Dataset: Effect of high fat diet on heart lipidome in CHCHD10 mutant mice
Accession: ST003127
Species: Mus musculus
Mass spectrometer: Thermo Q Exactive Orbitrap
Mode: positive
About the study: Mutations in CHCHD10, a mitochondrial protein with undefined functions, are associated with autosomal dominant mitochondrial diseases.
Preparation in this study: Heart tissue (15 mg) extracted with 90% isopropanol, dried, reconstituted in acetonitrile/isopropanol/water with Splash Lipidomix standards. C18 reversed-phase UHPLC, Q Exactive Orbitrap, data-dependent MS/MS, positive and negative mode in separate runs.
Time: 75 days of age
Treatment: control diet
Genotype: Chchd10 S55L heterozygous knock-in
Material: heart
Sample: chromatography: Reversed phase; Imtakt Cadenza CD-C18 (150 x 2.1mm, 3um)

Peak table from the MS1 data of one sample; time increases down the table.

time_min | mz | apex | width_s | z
14.17 | 921.5430 | 1.2e6 | 13 | 1
14.17 | 776.5167 | 1.2e6 | 12 | -
14.17 | 910.5058 | 8.6e5 | 14 | -
14.17 | 549.4864 | 2.4e5 | 17 | -
14.19 | 937.5260 | 5.3e6 | 13 | 1
14.19 | 853.0514 | 2.1e6 | 9 | 1
14.19 | 857.5133 | 8.3e5 | 22 | -
14.19 | 914.5190 | 6.4e5 | 12 | 1
14.19 | 850.0414 | 6.3e5 | 7 | -
14.19 | 878.4911 | 4.9e5 | 13 | -
14.21 | 874.6037 | 8.4e5 | 16 | -
14.21 | 985.6745 | 8.3e5 | 13 | 1
14.21 | 841.5546 | 6.5e5 | 9 | 2
14.21 | 989.5361 | 4.4e5 | 14 | -
14.21 | 1039.6285 | 3.0e5 | 10 | -
14.23 | 920.5369 | 2.1e6 | 10 | -
14.23 | 705.5519 | 1.0e6 | 14 | -
14.23 | 953.5007 | 8.7e5 | 12 | 1
14.23 | 930.4963 | 5.3e5 | 9 | 1
14.23 | 1039.4794 | 4.8e5 | 15 | -
14.23 | 911.5127 | 4.7e5 | 14 | -
14.25 | 830.4609 | 1.9e6 | 14 | -
14.25 | 856.5074 | 1.6e6 | 14 | -
14.25 | 888.6214 | 1.2e6 | 19 | 1
14.25 | 768.5530 | 8.6e5 | 20 | 1
14.25 | 788.5174 | 5.3e5 | 13 | -
14.25 | 822.5253 | 4.9e5 | 14 | -
14.25 | 933.4946 | 4.5e5 | 9 | -
14.26 | 830.6956 | 8.0e5 | 15 | -
14.26 | 830.4156 | 5.4e5 | 15 | -
14.26 | 837.5350 | 3.2e5 | 14 | -
14.28 | 736.4896 | 1.3e6 | 10 | 1
14.28 | 831.6342 | 1.2e6 | 7 | -
14.28 | 875.6081 | 5.4e5 | 15 | -
14.30 | 904.4961 | 1.1e6 | 12 | -
14.30 | 793.5557 | 4.4e5 | 8 | -
14.32 | 971.4851 | 2.8e5 | 8 | -
14.34 | 897.4846 | 2.3e6 | 12 | 1
14.34 | 915.4498 | 4.8e5 | 9 | -
14.34 | 965.4644 | 3.5e5 | 8 | -
